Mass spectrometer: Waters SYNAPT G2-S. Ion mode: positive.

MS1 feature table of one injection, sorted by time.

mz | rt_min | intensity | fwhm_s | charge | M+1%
282.221 | 5.73 | 3.9e2 | 20 | - | -
277.105 | 5.73 | 2.8e2 | 28 | - | -
345.187 | 5.79 | 1.5e3 | 23 | - | -
233.115 | 5.79 | 1.3e3 | 16 | - | -
247.096 | 5.79 | 9.2e2 | 20 | - | -
429.237 | 5.79 | 3.9e2 | 28 | - | -
425.140 | 5.87 | 1.4e3 | 33 | - | -
373.146 | 5.87 | 1.3e3 | 25 | - | -
167.071 | 5.87 | 7.0e2 | 25 | - | -
207.110 | 5.87 | 5.6e2 | 56 | - | -
493.240 | 5.87 | 4.2e2 | 40 | - | -
239.089 | 5.93 | 1.4e3 | 20 | - | -
223.132 | 5.93 | 9.8e2 | 64 | - | -
305.185 | 5.93 | 9.3e2 | 40 | - | -
422.184 | 5.93 | 6.5e2 | 28 | - | -
361.147 | 5.93 | 5.2e2 | 20 | - | -
337.163 | 5.93 | 4.7e2 | 25 | - | -
165.070 | 6.01 | 2.1e3 | 28 | - | -
203.107 | 6.01 | 1.9e3 | 17 | - | -
171.117 | 6.01 | 1.6e3 | 17 | - | -
175.112 | 6.01 | 1.5e3 | 69 | - | -
181.072 | 6.01 | 6.1e2 | 178 | - | -
289.108 | 6.01 | 6.0e2 | 40 | - | -
315.122 | 6.01 | 5.4e2 | 28 | - | -
217.122 | 6.07 | 2.0e3 | 25 | - | -
467.187 | 6.07 | 2.0e3 | 17 | - | -
356.243 | 6.07 | 1.8e3 | 13 | - | -
287.125 | 6.07 | 1.7e3 | 21 | - | -
305.100 | 6.07 | 1.0e3 | 32 | - | -
459.180 | 6.07 | 1.0e3 | 21 | - | -
273.167 | 6.07 | 7.3e2 | 28 | - | -
191.070 | 6.07 | 3.8e2 | 25 | - | -
201.164 | 6.15 | 2.1e3 | 33 | - | -
427.156 | 6.15 | 1.8e3 | 15 | - | -
203.143 | 6.15 | 1.6e3 | 74 | - | -
239.163 | 6.15 | 1.6e3 | 20 | - | -
245.117 | 6.15 | 1.0e3 | 54 | - | -
236.168 | 6.15 | 8.7e2 | 91 | - | -
383.130 | 6.15 | 8.4e2 | 29 | - | -
177.054 | 6.15 | 6.9e2 | 60 | - | -
225.163 | 6.21 | 1.7e3 | 32 | - | -
118.065 | 6.21 | 1.5e3 | 74 | - | -
471.214 | 6.21 | 1.4e3 | 33 | - | -
433.145 | 6.21 | 1.3e3 | 25 | - | -
355.209 | 6.21 | 1.2e3 | 24 | - | -
185.115 | 6.21 | 1.2e3 | 62 | - | -
311.147 | 6.21 | 1.0e3 | 33 | - | -
173.096 | 6.21 | 9.0e2 | 20 | - | -
233.153 | 6.26 | 1.8e3 | 29 | - | -
219.137 | 6.26 | 1.8e3 | 41 | - | -
167.106 | 6.26 | 1.6e3 | 29 | - | -
187.112 | 6.26 | 1.0e3 | 57 | - | -
187.148 | 6.34 | 1.8e3 | 37 | - | -
301.182 | 6.34 | 1.7e3 | 25 | - | -
447.160 | 6.34 | 1.4e3 | 41 | - | -
231.138 | 6.34 | 1.4e3 | 24 | - | -
429.171 | 6.34 | 1.2e3 | 25 | - | -
350.239 | 6.34 | 1.1e3 | 32 | - | -
237.110 | 6.34 | 8.3e2 | 25 | - | -
261.148 | 6.40 | 2.0e3 | 49 | - | -
232.997 | 6.40 | 1.9e3 | 29 | - | -
109.101 | 6.40 | 1.6e3 | 49 | - | -
137.096 | 6.40 | 1.6e3 | 52 | - | -
203.070 | 6.40 | 1.3e3 | 29 | - | -
259.132 | 6.40 | 1.1e3 | 66 | - | -
360.184 | 6.40 | 1.0e3 | 50 | - | -
195.137 | 6.40 | 9.1e2 | 97 | - | -
168.081 | 6.40 | 8.8e2 | 49 | - | -
191.143 | 6.40 | 8.2e2 | 57 | - | -
409.182 | 6.40 | 6.7e2 | 29 | - | -
151.112 | 6.48 | 1.9e3 | 44 | - | -
314.140 | 6.48 | 1.6e3 | 32 | - | -
263.125 | 6.48 | 1.5e3 | 20 | - | -
401.213 | 6.48 | 1.4e3 | 45 | - | -
189.127 | 6.48 | 1.3e3 | 42 | - | -
503.223 | 6.48 | 1.1e3 | 41 | - | -
139.112 | 6.48 | 1.0e3 | 29 | - | -
451.157 | 6.48 | 6.8e2 | 29 | - | -
313.180 | 6.48 | 6.2e2 | 32 | - | -
414.267 | 6.54 | 1.1e3 | 82 | - | -
177.164 | 6.54 | 7.4e2 | 44 | - | -
221.115 | 6.54 | 6.7e2 | 66 | - | -
335.183 | 6.54 | 6.1e2 | 50 | - | -
172.976 | 6.62 | 2.0e3 | 81 | - | -
490.203 | 6.62 | 1.8e3 | 36 | - | -
233.116 | 6.62 | 1.8e3 | 44 | - | -
425.177 | 6.62 | 1.7e3 | 20 | - | -
137.060 | 6.62 | 1.4e3 | 49 | - | -
249.147 | 6.62 | 1.2e3 | 66 | - | -
293.171 | 6.62 | 1.2e3 | 32 | - | -
479.189 | 6.62 | 1.1e3 | 24 | - | -
427.191 | 6.62 | 1.1e3 | 25 | - | -
303.157 | 6.62 | 9.8e2 | 57 | - | -
205.122 | 6.62 | 7.7e2 | 99 | - | -
337.162 | 6.62 | 6.7e2 | 24 | - | -
351.178 | 6.62 | 6.3e2 | 32 | - | -
263.163 | 6.68 | 1.5e3 | 41 | - | -
531.216 | 6.68 | 1.4e3 | 36 | - | -
177.127 | 6.68 | 1.2e3 | 91 | - | -
319.189 | 6.68 | 1.2e3 | 37 | - | -
177.090 | 6.68 | 1.2e3 | 57 | - | -
331.189 | 6.68 | 1.1e3 | 45 | - | -
163.112 | 6.68 | 1.0e3 | 52 | - | -
339.176 | 6.68 | 9.3e2 | 37 | - | -
277.177 | 6.68 | 9.0e2 | 24 | - | -
413.215 | 6.68 | 8.5e2 | 20 | - | -
305.135 | 6.68 | 7.7e2 | 32 | - | -
333.205 | 6.68 | 7.6e2 | 57 | - | -
523.248 | 6.68 | 6.4e2 | 49 | - | -
239.179 | 6.74 | 1.3e3 | 29 | - | -
375.177 | 6.74 | 1.1e3 | 29 | - | -
365.193 | 6.74 | 1.1e3 | 52 | - | -
467.165 | 6.74 | 1.1e3 | 20 | - | -
179.106 | 6.74 | 9.5e2 | 41 | - | -
361.161 | 6.74 | 4.4e2 | 29 | - | -
379.245 | 6.82 | 1.9e3 | 25 | - | -
221.153 | 6.82 | 1.7e3 | 74 | - | -
483.218 | 6.82 | 1.6e3 | 29 | - | -
247.168 | 6.82 | 1.5e3 | 45 | - | -
481.203 | 6.82 | 1.4e3 | 53 | - | -
319.151 | 6.82 | 1.3e3 | 74 | - | -
259.169 | 6.82 | 1.2e3 | 32 | - | -
469.200 | 6.82 | 1.0e3 | 29 | - | -
227.179 | 6.82 | 1.0e3 | 52 | - | -
467.185 | 6.82 | 8.9e2 | 24 | - | -
249.184 | 6.82 | 8.1e2 | 61 | - | -
273.185 | 6.82 | 7.7e2 | 37 | - | -
142.966 | 6.82 | 4.3e2 | 42 | - | -
275.162 | 6.88 | 1.7e3 | 32 | - | -
175.148 | 6.88 | 1.6e3 | 29 | - | -
193.122 | 6.88 | 1.3e3 | 73 | - | -
243.211 | 6.88 | 7.0e2 | 25 | - | -
229.158 | 6.88 | 6.2e2 | 49 | - | -
301.178 | 6.96 | 2.1e3 | 41 | - | -
349.197 | 6.96 | 1.7e3 | 33 | - | -
207.174 | 6.96 | 1.6e3 | 40 | - | -
144.991 | 6.96 | 1.4e3 | 69 | - | -
409.218 | 6.96 | 1.3e3 | 42 | - | -
393.223 | 6.96 | 1.3e3 | 52 | - | -
309.166 | 6.96 | 1.0e3 | 54 | - | -
307.150 | 6.96 | 5.1e2 | 29 | - | -
303.194 | 7.02 | 2.1e3 | 29 | - | -
391.207 | 7.02 | 1.7e3 | 36 | - | -
321.256 | 7.02 | 7.4e2 | 28 | - | -
487.248 | 7.10 | 1.5e3 | 12 | - | -
507.219 | 7.10 | 1.2e3 | 15 | - | -
252.130 | 7.10 | 8.1e2 | 32 | - | -
265.141 | 7.10 | 6.6e2 | 12 | - | -
449.136 | 7.10 | 5.2e2 | 37 | - | -
267.170 | 7.16 | 1.0e3 | 20 | - | -
523.284 | 7.16 | 6.8e2 | 48 | - | -
259.094 | 7.22 | 1.5e3 | 15 | - | -
308.205 | 7.22 | 7.7e2 | 28 | - | -
329.173 | 7.22 | 7.7e2 | 40 | - | -
483.257 | 7.22 | 2.8e2 | 32 | - | -
140.068 | 7.30 | 1.7e3 | 57 | - | -
336.250 | 7.30 | 6.0e2 | 28 | - | -
153.067 | 7.30 | 4.7e2 | 35 | - | -
471.253 | 7.36 | 8.4e2 | 32 | - | -
339.177 | 7.36 | 6.3e2 | 16 | - | -
305.151 | 7.36 | 5.6e2 | 28 | - | -
193.133 | 7.44 | 3.2e2 | 28 | - | -
203.179 | 7.49 | 1.5e3 | 28 | - | -
395.167 | 7.49 | 1.3e3 | 13 | - | -
193.122 | 7.49 | 1.1e3 | 13 | - | -
281.185 | 7.49 | 8.6e2 | 16 | - | -
211.131 | 7.49 | 5.9e2 | 21 | - | -
195.088 | 7.49 | 4.5e2 | 51 | - | -
137.964 | 7.49 | 3.7e2 | 128 | - | -
315.195 | 7.49 | 3.6e2 | 28 | - | -
419.201 | 7.57 | 1.0e3 | 15 | - | -
335.182 | 7.57 | 5.8e2 | 28 | - | -
449.251 | 7.63 | 1.9e3 | 20 | 1 | 31
493.275 | 7.63 | 1.9e3 | 25 | - | -
214.254 | 7.63 | 1.2e3 | 25 | - | -
233.154 | 7.63 | 3.8e2 | 28 | - | -
145.954 | 7.63 | 3.7e2 | 95 | - | -
464.279 | 7.63 | 3.0e2 | 16 | - | -
209.116 | 7.77 | 9.0e2 | 24 | - | -
117.960 | 7.82 | 1.4e3 | 123 | - | -
116.962 | 7.82 | 2.5e2 | 67 | - | -
336.250 | 7.90 | 9.6e2 | 16 | - | -
334.236 | 7.90 | 8.5e2 | 21 | - | -
228.268 | 7.90 | 6.2e2 | 24 | - | -
193.130 | 7.90 | 4.4e2 | 41 | - | -
277.177 | 7.90 | 3.5e2 | 56 | - | -
195.122 | 7.90 | 2.1e2 | 28 | - | -
259.166 | 7.96 | 1.1e3 | 24 | - | -
293.171 | 7.96 | 6.7e2 | 20 | - | -
182.961 | 7.96 | 3.8e2 | 51 | - | -
144.982 | 7.96 | 3.5e2 | 44 | - | -
149.097 | 8.04 | 2.0e3 | 36 | - | -
186.184 | 8.04 | 4.3e2 | 28 | - | -
215.892 | 8.04 | 4.3e2 | 28 | - | -
327.192 | 8.04 | 4.2e2 | 33 | - | -
112.967 | 8.04 | 3.8e2 | 80 | - | -
265.177 | 8.04 | 2.6e2 | 49 | - | -
337.234 | 8.09 | 1.8e3 | 24 | - | -
285.202 | 8.09 | 1.5e3 | 16 | - | -
239.161 | 8.09 | 1.2e3 | 24 | - | -
304.300 | 8.09 | 1.2e3 | 20 | - | -
353.207 | 8.09 | 7.0e2 | 15 | - | -
280.095 | 8.09 | 4.5e2 | 20 | - | -
311.127 | 8.09 | 2.2e2 | 33 | - | -
307.188 | 8.15 | 1.3e3 | 15 | - | -
255.210 | 8.15 | 8.1e2 | 20 | - | -
116.973 | 8.15 | 5.0e2 | 92 | - | -
105.033 | 8.15 | 4.5e2 | 23 | - | -
107.086 | 8.15 | 1.8e2 | 28 | - | -
313.175 | 8.15 | 1.4e2 | 20 | - | -
126.960 | 8.23 | 1.0e3 | 104 | - | -
339.249 | 8.23 | 4.5e2 | 56 | - | -
291.194 | 8.23 | 2.1e2 | 67 | - | -
141.935 | 8.23 | 1.7e2 | 36 | - | -
375.214 | 8.29 | 1.9e3 | 12 | - | -
367.244 | 8.29 | 1.5e3 | 21 | - | -
280.263 | 8.29 | 1.4e3 | 20 | - | -
100.510 | 8.29 | 8.5e2 | 80 | - | -
194.119 | 8.29 | 7.2e2 | 48 | - | -
286.312 | 8.29 | 4.6e2 | 16 | - | -
138.972 | 8.29 | 2.8e2 | 87 | - | -
128.958 | 8.29 | 2.8e2 | 33 | - | -
333.148 | 8.29 | 1.7e2 | 35 | - | -
108.961 | 8.29 | 1.3e2 | 31 | - | -
102.954 | 8.37 | 6.5e2 | 92 | - | -
140.995 | 8.37 | 6.0e2 | 36 | - | -
385.177 | 8.37 | 5.8e2 | 33 | - | -
143.981 | 8.37 | 5.7e2 | 100 | - | -
360.241 | 8.37 | 5.2e2 | 33 | - | -
249.181 | 8.37 | 4.7e2 | 28 | - | -
317.211 | 8.37 | 2.6e2 | 48 | - | -
250.185 | 8.37 | 2.5e2 | 31 | - | -
315.177 | 8.37 | 2.3e2 | 56 | - | -
101.010 | 8.37 | 1.7e2 | 33 | - | -
146.981 | 8.37 | 1.7e2 | 31 | - | -
436.345 | 8.42 | 8.4e2 | 28 | 1 | 29
243.884 | 8.42 | 7.7e2 | 96 | - | -
321.203 | 8.42 | 4.1e2 | 20 | - | -
223.167 | 8.42 | 3.1e2 | 24 | - | -
101.957 | 8.42 | 3.1e2 | 95 | - | -
119.957 | 8.42 | 2.7e2 | 84 | - | -
372.346 | 8.50 | 9.8e2 | 23 | - | -
293.209 | 8.50 | 8.6e2 | 28 | - | -
279.231 | 8.50 | 7.1e2 | 24 | - | -
235.205 | 8.50 | 4.7e2 | 100 | - | -
229.069 | 8.50 | 3.2e2 | 56 | - | -
104.954 | 8.50 | 3.2e2 | 72 | - | -
176.118 | 8.50 | 2.0e2 | 33 | - | -
133.064 | 8.61 | 1.7e3 | 127 | - | -
263.198 | 8.61 | 1.4e3 | 15 | - | -
249.186 | 8.61 | 9.0e2 | 28 | - | -
235.168 | 8.61 | 8.9e2 | 20 | - | -
143.959 | 8.61 | 6.8e2 | 120 | - | -
140.993 | 8.61 | 6.6e2 | 40 | - | -
101.964 | 8.61 | 4.8e2 | 100 | - | -
142.987 | 8.61 | 4.7e2 | 112 | - | -
161.097 | 8.61 | 3.8e2 | 41 | - | -
101.509 | 8.61 | 2.3e2 | 52 | - | -
167.056 | 8.61 | 1.7e2 | 41 | - | -
335.219 | 8.69 | 1.8e3 | 16 | - | -
105.034 | 8.69 | 6.5e2 | 33 | - | -
245.880 | 8.69 | 3.8e2 | 112 | - | -
399.248 | 8.69 | 2.8e2 | 20 | - | -
365.228 | 8.69 | 2.6e2 | 33 | - | -
269.208 | 8.75 | 9.4e2 | 23 | - | -
163.075 | 8.75 | 9.3e2 | 16 | - | -
263.237 | 8.75 | 8.2e2 | 20 | - | -
165.991 | 8.75 | 7.8e2 | 92 | - | -
230.141 | 8.75 | 4.6e2 | 39 | - | -
167.986 | 8.75 | 4.0e2 | 72 | - | -
108.069 | 8.75 | 2.6e2 | 75 | - | -
100.013 | 8.75 | 2.5e2 | 31 | - | -
130.064 | 8.75 | 2.3e2 | 59 | - | -
285.130 | 8.75 | 1.7e2 | 35 | - | -
121.102 | 8.75 | 1.6e2 | 28 | - | -
317.208 | 8.83 | 2.1e3 | 13 | - | -
313.234 | 8.83 | 1.8e3 | 21 | - | -
377.207 | 8.83 | 1.8e3 | 16 | - | -
149.023 | 8.83 | 1.6e3 | 16 | - | -
219.175 | 8.83 | 7.5e2 | 28 | - | -
136.047 | 8.83 | 2.1e2 | 36 | - | -
329.227 | 8.83 | 1.9e2 | 35 | - | -
337.236 | 8.83 | 1.6e2 | 28 | - | -
277.214 | 8.89 | 1.5e3 | 20 | - | -
215.889 | 8.89 | 4.9e2 | 112 | - | -
537.306 | 8.89 | 3.8e2 | 31 | - | -
595.350 | 8.97 | 1.8e3 | 16 | - | -
319.222 | 8.97 | 4.6e2 | 28 | - | -
430.242 | 8.97 | 3.2e2 | 20 | - | -
132.056 | 8.97 | 2.8e2 | 135 | - | -
118.975 | 8.97 | 2.8e2 | 23 | - | -
116.974 | 8.97 | 2.7e2 | 28 | - | -
140.989 | 8.97 | 2.7e2 | 40 | - | -
504.825 | 9.02 | 6.9e2 | 12 | - | -
349.235 | 9.02 | 5.4e2 | 28 | - | -
215.088 | 9.02 | 3.4e2 | 20 | - | -
125.972 | 9.02 | 2.5e2 | 91 | - | -
226.159 | 9.08 | 1.5e3 | 12 | - | -
120.081 | 9.08 | 2.0e2 | 44 | - | -
550.429 | 9.16 | 1.7e3 | 23 | 1 | 38
291.230 | 9.16 | 1.3e3 | 20 | - | -
707.484 | 9.16 | 3.6e2 | 16 | - | -
329.209 | 9.16 | 3.5e2 | 68 | - | -
287.198 | 9.16 | 2.5e2 | 45 | - | -
306.894 | 9.16 | 1.6e2 | 31 | - | -
363.250 | 9.22 | 2.1e3 | 21 | - | -
619.435 | 9.22 | 1.6e3 | 12 | - | -
391.223 | 9.22 | 1.3e3 | 13 | - | -
265.252 | 9.22 | 5.0e2 | 61 | - | -
143.959 | 9.22 | 3.9e2 | 97 | - | -
274.157 | 9.22 | 3.3e2 | 36 | - | -
309.205 | 9.30 | 1.9e3 | 16 | - | -
321.240 | 9.30 | 6.8e2 | 52 | - | -
307.222 | 9.30 | 5.4e2 | 56 | - | -
398.239 | 9.30 | 4.6e2 | 180 | - | -
332.326 | 9.30 | 2.4e2 | 23 | - | -
343.131 | 9.36 | 1.5e3 | 32 | - | -
327.099 | 9.36 | 1.5e3 | 25 | - | -
721.500 | 9.36 | 7.3e2 | 12 | - | -
399.212 | 9.36 | 6.5e2 | 17 | - | -
242.846 | 9.36 | 3.0e2 | 41 | - | -
443.333 | 9.44 | 2.1e3 | 24 | 1 | 27
305.245 | 9.44 | 1.7e3 | 20 | 1 | 24
401.265 | 9.44 | 1.6e3 | 15 | - | -
487.358 | 9.44 | 1.6e3 | 15 | - | -
367.245 | 9.44 | 1.1e3 | 15 | - | -
343.222 | 9.44 | 8.0e2 | 32 | - | -
622.469 | 9.44 | 7.8e2 | 20 | - | -
359.104 | 9.44 | 7.7e2 | 24 | - | -
678.478 | 9.44 | 6.5e2 | 17 | - | -
343.074 | 9.44 | 5.0e2 | 20 | - | -
153.066 | 9.44 | 3.9e2 | 96 | - | -
251.047 | 9.44 | 3.6e2 | 45 | - | -
430.244 | 9.44 | 3.5e2 | 41 | - | -
301.075 | 9.49 | 1.5e3 | 124 | 1 | 25
491.295 | 9.49 | 1.4e3 | 25 | 1 | 26
319.258 | 9.49 | 8.5e2 | 20 | - | -
138.055 | 9.49 | 7.8e2 | 52 | - | -
220.113 | 9.49 | 7.5e2 | 61 | - | -
621.270 | 9.49 | 5.4e2 | 53 | - | -
345.239 | 9.49 | 5.4e2 | 37 | - | -
152.022 | 9.49 | 5.1e2 | 52 | - | -
174.090 | 9.49 | 4.1e2 | 68 | - | -
577.245 | 9.49 | 3.7e2 | 99 | - | -
167.080 | 9.49 | 3.7e2 | 61 | - | -
375.080 | 9.49 | 2.9e2 | 20 | - | -
445.167 | 9.55 | 9.8e2 | 28 | - | -
239.089 | 9.55 | 5.8e2 | 45 | - | -
449.198 | 9.55 | 5.5e2 | 65 | - | -
376.215 | 9.55 | 4.6e2 | 60 | - | -
333.150 | 9.55 | 4.5e2 | 117 | - | -
141.067 | 9.55 | 3.8e2 | 105 | - | -
305.156 | 9.55 | 3.8e2 | 25 | - | -
459.305 | 9.55 | 3.4e2 | 28 | - | -
171.149 | 9.63 | 2.0e3 | 164 | 1 | 12
216.837 | 9.63 | 1.5e3 | 61 | - | -
329.229 | 9.63 | 7.4e2 | 24 | - | -
400.310 | 9.63 | 6.0e2 | 20 | - | -
232.811 | 9.63 | 5.6e2 | 84 | - | -
112.896 | 9.63 | 5.4e2 | 84 | - | -
300.789 | 9.63 | 5.2e2 | 56 | - | -
135.003 | 9.63 | 4.9e2 | 68 | - | -
415.279 | 9.63 | 4.7e2 | 25 | - | -
258.821 | 9.63 | 3.1e2 | 61 | - | -
286.950 | 9.63 | 2.0e2 | 32 | - | -
200.863 | 9.69 | 2.0e3 | 48 | 1 | 13
261.109 | 9.69 | 1.2e3 | 171 | - | -
382.315 | 9.69 | 7.3e2 | 112 | - | -
284.813 | 9.69 | 6.7e2 | 61 | - | -
336.836 | 9.69 | 5.6e2 | 81 | - | -
533.217 | 9.69 | 5.0e2 | 24 | - | -
339.250 | 9.69 | 4.8e2 | 43 | - | -
177.114 | 9.69 | 4.7e2 | 40 | - | -
137.072 | 9.69 | 4.4e2 | 76 | - | -
378.735 | 9.69 | 3.9e2 | 48 | - | -
427.208 | 9.69 | 3.9e2 | 28 | - | -
241.177 | 9.69 | 3.8e2 | 51 | - | -
664.509 | 9.69 | 3.4e2 | 25 | - | -
282.278 | 9.77 | 1.9e3 | 23 | - | -
684.200 | 9.77 | 1.6e3 | 21 | 1 | 64
668.617 | 9.77 | 1.5e3 | 16 | - | -
405.173 | 9.77 | 1.0e3 | 120 | - | -
268.850 | 9.77 | 9.8e2 | 76 | - | -
383.276 | 9.77 | 8.0e2 | 32 | - | -
271.188 | 9.77 | 7.5e2 | 133 | - | -
331.208 | 9.77 | 6.4e2 | 124 | - | -
712.235 | 9.77 | 6.1e2 | 32 | - | -
220.109 | 9.77 | 5.4e2 | 35 | - | -
320.862 | 9.77 | 5.0e2 | 28 | - | -
218.107 | 9.77 | 4.5e2 | 24 | - | -
333.275 | 9.77 | 4.1e2 | 28 | - | -
221.163 | 9.77 | 4.0e2 | 112 | - | -
218.835 | 9.77 | 3.0e2 | 32 | - | -
207.098 | 9.77 | 2.9e2 | 64 | - | -
420.884 | 9.77 | 2.9e2 | 115 | - | -
191.128 | 9.77 | 2.8e2 | 32 | - | -
640.727 | 9.77 | 2.3e2 | 33 | - | -
199.180 | 9.83 | 1.4e3 | 161 | - | -
250.178 | 9.83 | 9.9e2 | 25 | - | -
261.130 | 9.83 | 9.7e2 | 243 | - | -
